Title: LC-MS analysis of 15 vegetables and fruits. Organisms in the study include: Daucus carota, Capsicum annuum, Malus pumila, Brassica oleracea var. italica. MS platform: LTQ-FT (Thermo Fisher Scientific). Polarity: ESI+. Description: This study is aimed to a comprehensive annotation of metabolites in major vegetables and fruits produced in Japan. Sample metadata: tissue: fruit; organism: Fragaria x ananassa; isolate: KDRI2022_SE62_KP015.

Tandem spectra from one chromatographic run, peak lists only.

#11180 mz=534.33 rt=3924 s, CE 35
(163.89, 59), (192.84, 59), (205.11, 150),
(206.09, 176), (217.95, 80), (222.58, 59),
(240.83, 142), (259.04, 57), (259.80, 85),
(261.00, 173), (288.18, 146), (294.95, 189),
(296.00, 254), (297.01, 257), (311.97, 58),
(314.89, 73), (330.13, 74), (331.10, 256),
(332.21, 537), (423.15, 132), (433.13, 140),
(434.18, 999), (435.15, 88), (436.39, 58),
(448.75, 55), (491.86, 60), (518.19, 173),
(519.21, 82)

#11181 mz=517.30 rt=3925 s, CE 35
(152.86, 80), (227.34, 358), (237.09, 46),
(256.01, 112), (267.25, 77), (269.10, 181),
(271.25, 89), (313.25, 171), (319.25, 153),
(333.18, 547), (339.22, 114), (345.26, 101),
(376.31, 65), (390.21, 66), (429.56, 120),
(430.81, 104), (438.71, 170), (455.12, 114),
(457.35, 192), (459.46, 220), (460.36, 95),
(469.62, 169), (471.24, 130), (473.65, 287),
(481.65, 256), (483.37, 164), (485.48, 55),
(499.23, 999)

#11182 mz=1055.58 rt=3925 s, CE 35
(303.93, 156), (347.05, 65), (435.81, 61),
(538.21, 530), (546.91, 171), (606.99, 53),
(749.07, 238), (795.14, 534), (796.54, 999),
(809.30, 97), (893.94, 132), (995.58, 155)

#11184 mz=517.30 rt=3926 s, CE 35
(187.20, 250), (208.12, 319), (215.36, 128),
(269.28, 170), (270.96, 181), (283.28, 163),
(291.21, 212), (294.92, 176), (296.54, 392),
(321.22, 355), (332.98, 127), (341.30, 194),
(354.54, 181), (355.28, 165), (367.09, 220),
(369.12, 128), (395.37, 545), (407.40, 401),
(439.42, 225), (453.41, 159), (463.44, 175),
(473.11, 313), (475.66, 253), (481.62, 269),
(487.05, 150), (490.13, 171), (499.45, 999),
(500.60, 281)

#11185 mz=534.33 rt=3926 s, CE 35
(175.00, 133), (198.00, 107), (198.99, 95),
(205.08, 314), (207.31, 99), (216.81, 102),
(242.13, 102), (242.96, 114), (259.05, 122),
(261.07, 175), (268.69, 90), (277.88, 116),
(287.06, 304), (288.18, 362), (294.96, 230),
(296.09, 565), (297.10, 366), (331.51, 429),
(332.21, 999), (333.11, 87), (401.77, 87),
(426.74, 148), (434.16, 806), (479.34, 115),
(500.44, 136), (504.07, 112), (518.39, 279),
(519.54, 181)

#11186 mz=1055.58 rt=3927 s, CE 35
(332.10, 176), (333.78, 92), (538.12, 188),
(558.31, 70), (559.10, 249), (658.91, 114),
(690.38, 277), (746.87, 34), (782.07, 45),
(795.98, 165), (796.73, 999), (812.35, 248)

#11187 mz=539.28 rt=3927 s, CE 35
(333.10, 999), (334.13, 301), (335.14, 195),
(336.20, 60)

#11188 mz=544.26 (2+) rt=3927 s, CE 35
(191.13, 150), (298.83, 150), (332.19, 180),
(333.29, 210), (334.00, 105), (336.24, 173),
(340.62, 220), (353.67, 108), (412.28, 180),
(419.30, 178), (432.55, 251), (440.50, 145),
(444.17, 118), (473.26, 253), (485.31, 260),
(486.32, 180), (497.00, 176), (499.49, 118),
(508.39, 181), (509.20, 299), (512.28, 130),
(513.08, 209), (521.83, 286), (525.19, 231),
(526.37, 999), (527.08, 153), (532.31, 223),
(533.62, 269)

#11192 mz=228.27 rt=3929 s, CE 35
(70.90, 109), (84.90, 86), (96.09, 4),
(98.93, 5), (110.97, 4), (114.98, 4),
(129.07, 3), (130.05, 13), (142.00, 11),
(150.99, 8), (152.04, 5), (162.04, 4),
(168.05, 11), (170.98, 12), (175.03, 15),
(180.21, 15), (182.13, 45), (184.02, 17),
(186.93, 200), (193.16, 16), (198.08, 15),
(199.94, 50), (207.15, 7), (210.05, 65),
(211.18, 36), (213.21, 3), (216.93, 8),
(228.32, 999)

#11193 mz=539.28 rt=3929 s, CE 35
(333.11, 999), (334.13, 450), (335.14, 190),
(336.20, 105)

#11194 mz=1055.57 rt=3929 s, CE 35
(381.23, 59), (425.20, 525), (436.93, 132),
(538.73, 145), (556.35, 292), (559.30, 46),
(673.11, 248), (731.41, 150), (749.21, 303),
(796.58, 999), (809.27, 343), (823.39, 148),
(850.25, 150), (967.51, 92), (1020.01, 273),
(1021.58, 150)

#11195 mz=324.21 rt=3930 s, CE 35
(211.99, 32), (268.14, 999)

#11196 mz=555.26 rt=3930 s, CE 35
(235.02, 20), (261.03, 20), (290.94, 76),
(299.04, 28), (314.10, 19), (325.11, 23),
(333.14, 423), (334.09, 67), (335.37, 155),
(341.31, 33), (349.06, 999), (350.12, 57),
(369.71, 35), (394.19, 27), (404.92, 31),
(409.43, 17), (423.37, 31), (429.77, 19),
(435.29, 66), (436.22, 27), (483.24, 52),
(493.42, 19), (495.51, 34), (508.46, 17),
(521.21, 33), (537.37, 53), (538.57, 27),
(539.36, 39)

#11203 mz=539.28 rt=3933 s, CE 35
(200.98, 12), (333.12, 999), (334.14, 416),
(335.14, 200), (336.14, 74)

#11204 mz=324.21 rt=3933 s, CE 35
(212.11, 37), (268.13, 999), (306.06, 12)

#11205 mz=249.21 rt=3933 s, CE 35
(100.77, 71), (114.79, 301), (116.85, 109),
(133.04, 15), (137.01, 11), (146.99, 21),
(158.87, 10), (172.98, 999), (174.17, 19),
(175.05, 76), (189.16, 15), (191.09, 14),
(193.05, 34), (203.03, 39), (207.17, 14),
(213.15, 11), (221.12, 31), (231.05, 127)

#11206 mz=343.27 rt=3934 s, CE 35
(240.23, 44), (307.20, 29), (325.21, 999)

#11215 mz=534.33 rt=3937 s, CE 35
(162.90, 94), (189.26, 18), (198.93, 29),
(205.14, 287), (211.05, 26), (216.81, 114),
(222.20, 65), (223.07, 32), (229.00, 20),
(240.96, 253), (258.85, 581), (259.47, 34),
(276.97, 217), (287.08, 84), (294.93, 999),
(301.31, 19), (305.27, 16), (312.79, 49),
(319.07, 16), (330.12, 312), (337.23, 42),
(350.36, 18), (385.21, 106), (401.79, 19),
(430.04, 16), (492.43, 19), (515.96, 22),
(516.62, 19)

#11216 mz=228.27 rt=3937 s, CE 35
(68.94, 5), (70.81, 69), (84.92, 75),
(129.90, 12), (169.56, 12), (171.00, 6),
(175.08, 10), (181.88, 7), (184.12, 5),
(186.89, 77), (193.14, 20), (200.18, 16),
(210.18, 80), (211.08, 15), (228.21, 999)

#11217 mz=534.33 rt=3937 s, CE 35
(163.06, 34), (205.11, 119), (206.21, 67),
(216.18, 108), (217.83, 48), (240.77, 138),
(242.15, 54), (253.17, 45), (258.97, 237),
(260.05, 180), (276.88, 129), (287.07, 999),
(288.24, 64), (294.33, 35), (295.04, 348),
(295.84, 234), (312.39, 77), (320.15, 46),
(350.04, 39), (351.15, 63), (445.04, 52),
(475.21, 51), (487.29, 40), (492.64, 38),
(494.33, 37), (501.29, 36), (517.27, 203),
(518.74, 34)

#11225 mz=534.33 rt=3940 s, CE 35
(179.59, 47), (181.05, 44), (193.08, 77),
(199.03, 64), (205.23, 314), (216.85, 185),
(222.15, 139), (223.16, 71), (240.21, 38),
(240.94, 140), (258.84, 352), (274.80, 57),
(276.68, 139), (277.31, 61), (286.91, 106),
(293.07, 30), (295.04, 999), (298.09, 49),
(312.94, 109), (314.46, 36), (329.98, 174),
(346.26, 43), (385.25, 48), (460.43, 27),
(475.31, 28), (497.47, 39), (516.15, 92),
(517.52, 54)

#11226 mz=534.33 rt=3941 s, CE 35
(199.78, 37), (205.12, 108), (206.18, 89),
(216.97, 93), (222.81, 46), (225.00, 36),
(241.06, 100), (241.88, 75), (258.95, 176),
(259.93, 112), (270.37, 51), (277.08, 100),
(287.18, 999), (294.98, 237), (296.03, 72),
(312.26, 44), (313.20, 47), (329.10, 97),
(343.18, 38), (373.29, 42), (435.36, 43),
(463.07, 41), (472.15, 43), (475.46, 77),
(477.42, 55), (489.05, 74), (497.63, 59),
(517.17, 266)

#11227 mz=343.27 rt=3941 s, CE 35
(240.19, 382), (301.28, 14), (307.22, 42),
(325.22, 999)

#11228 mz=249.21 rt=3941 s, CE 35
(100.79, 56), (114.87, 381), (116.88, 125),
(135.00, 16), (172.90, 999), (173.94, 20),
(174.86, 93), (188.89, 15), (191.19, 49),
(193.08, 22), (202.99, 46), (203.99, 11),
(206.97, 25), (207.89, 12), (218.94, 13),
(221.10, 28), (230.97, 176)

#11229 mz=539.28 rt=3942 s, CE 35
(333.11, 999), (335.19, 250), (419.33, 15),
(479.49, 23), (521.13, 40)

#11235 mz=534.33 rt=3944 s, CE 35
(158.60, 53), (162.82, 87), (169.04, 51),
(203.07, 58), (205.20, 413), (216.91, 258),
(222.21, 193), (222.92, 78), (240.95, 290),
(257.56, 110), (259.02, 446), (276.99, 169),
(282.21, 97), (287.11, 383), (294.93, 999),
(330.13, 222), (337.27, 124), (345.88, 82),
(349.34, 50), (373.97, 93), (384.75, 93),
(428.50, 65), (440.53, 49), (449.23, 57),
(478.35, 61), (515.79, 127), (516.49, 217),
(525.15, 76)

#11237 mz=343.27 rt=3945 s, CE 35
(240.28, 663), (307.26, 36), (325.30, 999)

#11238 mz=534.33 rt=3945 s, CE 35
(152.94, 36), (191.10, 37), (204.99, 35),
(206.06, 130), (222.15, 72), (258.88, 45),
(259.80, 39), (279.41, 31), (287.10, 999),
(288.99, 31), (294.99, 255), (296.08, 76),
(313.12, 76), (323.37, 110), (330.30, 77),
(333.10, 39), (343.44, 38), (365.43, 55),
(367.96, 54), (377.19, 41), (393.12, 32),
(464.22, 69), (473.58, 37), (475.28, 86),
(516.42, 75), (517.24, 247), (526.42, 94),
(534.52, 34)

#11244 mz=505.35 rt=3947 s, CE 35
(145.13, 80), (226.95, 95), (255.34, 135),
(265.23, 236), (287.31, 71), (313.29, 140),
(319.25, 83), (324.84, 359), (345.33, 184),
(352.91, 119), (379.11, 117), (382.32, 125),
(403.36, 119), (407.30, 119), (423.08, 81),
(425.53, 78), (434.78, 89), (438.81, 145),
(441.18, 174), (445.37, 394), (469.19, 999),
(470.12, 85), (477.78, 88), (484.02, 134),
(486.99, 753), (487.83, 651), (488.60, 151),
(489.34, 153)

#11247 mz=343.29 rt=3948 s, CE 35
(240.21, 940), (269.28, 11), (307.20, 39),
(325.26, 999)

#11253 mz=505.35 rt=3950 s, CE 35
(204.94, 112), (211.19, 147), (249.18, 70),
(251.14, 94), (283.41, 70), (299.02, 148),
(317.31, 146), (321.33, 150), (364.99, 158),
(379.06, 78), (413.06, 128), (417.29, 74),
(418.08, 84), (423.12, 105), (428.59, 81),
(431.25, 123), (445.09, 110), (447.42, 83),
(451.22, 153), (457.31, 95), (458.95, 98),
(459.73, 76), (463.98, 123), (469.21, 999),
(474.56, 70), (477.29, 84), (487.24, 808),
(496.43, 178)

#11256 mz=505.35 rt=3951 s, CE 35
(168.93, 90), (185.88, 164), (274.37, 148),
(295.16, 119), (308.25, 123), (313.23, 100),
(330.16, 82), (337.61, 164), (346.93, 82),
(373.04, 96), (379.16, 197), (391.25, 113),
(402.31, 96), (404.09, 82), (421.53, 101),
(444.49, 144), (446.32, 119), (452.36, 91),
(457.07, 118), (460.29, 166), (462.52, 127),
(464.91, 114), (470.53, 355), (474.37, 81),
(482.47, 172), (488.23, 999), (488.97, 107),
(494.38, 157)

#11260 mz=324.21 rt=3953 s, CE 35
(212.07, 29), (268.18, 999), (306.21, 12)

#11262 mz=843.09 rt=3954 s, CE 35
(257.14, 999), (293.01, 293), (356.99, 327),
(359.03, 365), (409.17, 402), (412.12, 818),
(443.57, 968), (636.86, 167), (654.39, 296),
(695.37, 323), (796.11, 539), (799.78, 632),
(807.09, 583), (810.58, 449), (823.33, 938),
(823.95, 287)

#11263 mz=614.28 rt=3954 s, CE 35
(308.21, 98), (315.16, 222), (333.19, 384),
(337.42, 387), (370.90, 201), (399.49, 409),
(424.34, 99), (427.45, 732), (454.31, 384),
(460.44, 316), (480.08, 272), (490.82, 291),
(514.28, 282), (520.20, 281), (526.43, 365),
(529.10, 107), (534.78, 268), (539.52, 501),
(540.41, 198), (542.54, 518), (553.53, 163),
(555.35, 197), (568.20, 999), (572.88, 385),
(587.06, 619), (595.13, 331), (596.23, 882),
(597.61, 197)

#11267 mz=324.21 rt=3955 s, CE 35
(212.10, 36), (268.11, 999), (306.24, 17)

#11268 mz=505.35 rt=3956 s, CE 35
(167.18, 136), (175.16, 126), (209.28, 162),
(233.30, 206), (234.98, 167), (236.14, 145),
(253.24, 137), (282.81, 289), (300.31, 149),
(302.33, 182), (302.98, 121), (333.41, 247),
(362.06, 121), (364.47, 223), (371.07, 168),
(374.25, 280), (425.98, 176), (444.70, 215),
(447.02, 398), (448.31, 167), (450.79, 236),
(452.45, 299), (458.30, 136), (459.86, 132),
(460.84, 116), (470.37, 582), (487.92, 999),
(491.82, 410)

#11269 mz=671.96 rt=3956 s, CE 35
(342.86, 245), (351.26, 166), (381.42, 280),
(397.33, 364), (401.06, 278), (411.32, 184),
(421.01, 243), (435.22, 213), (464.36, 198),
(490.90, 176), (499.23, 362), (509.19, 300),
(521.42, 166), (556.34, 192), (573.20, 177),
(583.27, 905), (597.30, 184), (608.27, 219),
(609.45, 150), (611.33, 187), (618.05, 466),
(629.86, 193), (634.25, 228), (653.38, 999),
(654.58, 868), (655.43, 421), (662.17, 521),
(672.34, 201)

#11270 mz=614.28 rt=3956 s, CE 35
(267.34, 124), (298.10, 146), (307.40, 152),
(351.85, 200), (377.28, 180), (386.39, 195),
(394.99, 233), (398.50, 224), (425.29, 124),
(456.23, 176), (468.53, 182), (479.83, 184),
(526.34, 99), (532.00, 50), (538.19, 100),
(554.62, 148), (556.73, 274), (557.55, 49),
(567.93, 162), (570.31, 226), (572.10, 398),
(578.10, 243), (578.83, 150), (583.27, 121),
(590.71, 73), (595.87, 999), (597.19, 495),
(614.27, 185)

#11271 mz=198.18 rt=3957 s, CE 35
(66.89, 194), (68.90, 420), (70.81, 92),
(71.91, 192), (78.84, 181), (80.91, 516),
(82.86, 795), (85.90, 211), (92.85, 387),
(94.86, 428), (96.88, 999), (99.96, 269),
(106.92, 442), (108.93, 117), (110.10, 89),
(111.01, 398), (114.08, 221), (121.01, 564),
(123.99, 89), (124.90, 158), (127.96, 263),
(134.96, 132), (141.96, 87), (152.04, 259),
(156.00, 134), (163.01, 116), (170.15, 114),
(180.13, 388)

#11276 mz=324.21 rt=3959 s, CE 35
(212.11, 34), (268.17, 999), (306.13, 12)

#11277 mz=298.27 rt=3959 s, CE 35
(245.25, 16), (263.19, 26), (280.23, 999)

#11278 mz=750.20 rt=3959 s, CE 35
(269.21, 97), (307.27, 374), (352.76, 58),
(373.21, 86), (385.72, 178), (461.69, 123),
(485.60, 299), (516.15, 132), (558.40, 73),
(559.30, 98), (560.03, 117), (563.33, 237),
(588.48, 74), (601.99, 122), (603.34, 159),
(613.51, 196), (628.85, 141), (651.43, 123),
(672.88, 96), (676.56, 196), (683.37, 73),
(714.07, 222), (717.62, 66), (730.55, 999),
(731.42, 338), (732.44, 781), (740.58, 301)

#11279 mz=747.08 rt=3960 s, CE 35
(307.08, 134), (325.28, 205), (342.98, 159),
(353.15, 164), (396.29, 162), (434.92, 129),
(442.49, 623), (467.17, 167), (471.31, 157),
(485.29, 122), (498.28, 313), (529.62, 131),
(584.15, 218), (597.93, 259), (604.44, 134),
(614.41, 129), (635.52, 163), (646.67, 134),
(661.40, 161), (673.56, 336), (685.06, 175),
(694.50, 167), (701.22, 325), (716.90, 358),
(728.63, 999), (729.38, 379), (733.54, 279),
(737.17, 526)

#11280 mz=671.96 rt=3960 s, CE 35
(209.17, 501), (265.29, 421), (281.15, 338),
(309.22, 310), (313.33, 248), (325.30, 203),
(349.18, 547), (366.74, 218), (395.36, 435),
(435.32, 219), (439.45, 186), (453.25, 420),
(479.39, 446), (482.01, 337), (522.32, 370),
(526.21, 999), (537.22, 260), (544.48, 197),
(551.10, 196), (574.05, 230), (606.64, 202),
(611.45, 503), (615.06, 174), (624.00, 748),
(630.42, 261), (632.68, 574), (636.47, 314),
(653.43, 948)

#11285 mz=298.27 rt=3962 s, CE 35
(245.23, 12), (263.28, 23), (280.24, 999)

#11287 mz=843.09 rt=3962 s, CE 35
(257.14, 590), (541.34, 543), (564.23, 427),
(577.73, 999), (601.50, 560), (625.34, 289),
(673.00, 161), (736.18, 456), (749.47, 816),
(765.02, 505), (768.44, 327), (806.23, 511),
(809.58, 955), (824.64, 358), (834.09, 227),
(843.48, 210)

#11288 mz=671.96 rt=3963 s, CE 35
(214.02, 312), (239.09, 225), (329.56, 375),
(341.12, 155), (371.32, 415), (425.21, 301),
(439.18, 399), (489.36, 162), (492.32, 218),
(517.99, 767), (525.27, 464), (526.60, 270),
(541.35, 201), (553.41, 178), (581.31, 340),
(583.04, 191), (597.51, 399), (608.44, 320),
(613.49, 437), (622.10, 347), (627.70, 418),
(635.27, 607), (636.19, 666), (639.43, 256),
(641.42, 234), (646.01, 156), (653.39, 999),
(654.74, 574)

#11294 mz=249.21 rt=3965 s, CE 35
(100.88, 89), (114.82, 350), (116.92, 134),
(123.04, 20), (132.83, 13), (135.02, 11),
(146.90, 10), (149.12, 19), (172.93, 999),
(174.95, 65), (185.11, 21), (189.01, 32),
(191.05, 25), (193.04, 39), (203.02, 45),
(207.10, 25), (207.93, 17), (219.17, 17),
(221.09, 19), (231.06, 145)

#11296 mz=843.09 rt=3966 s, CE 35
(324.21, 251), (421.02, 129), (447.45, 138),
(469.31, 177), (581.35, 278), (621.55, 81),
(626.29, 358), (646.42, 440), (654.42, 111),
(663.63, 358), (714.09, 156), (722.30, 109),
(757.34, 999), (768.63, 115), (786.40, 212),
(810.28, 371), (825.06, 217)

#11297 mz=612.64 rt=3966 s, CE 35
(199.15, 312), (215.96, 192), (239.27, 192),
(254.17, 157), (267.28, 269), (311.10, 154),
(326.95, 212), (354.98, 497), (356.20, 320),
(367.39, 163), (392.29, 182), (435.52, 236),
(465.70, 249), (467.28, 669), (475.54, 236),
(481.23, 139), (494.07, 150), (513.51, 157),
(525.32, 173), (533.81, 214), (538.17, 163),
(543.17, 207), (549.35, 182), (555.58, 233),
(568.43, 999), (570.94, 227), (576.43, 168),
(594.49, 638)
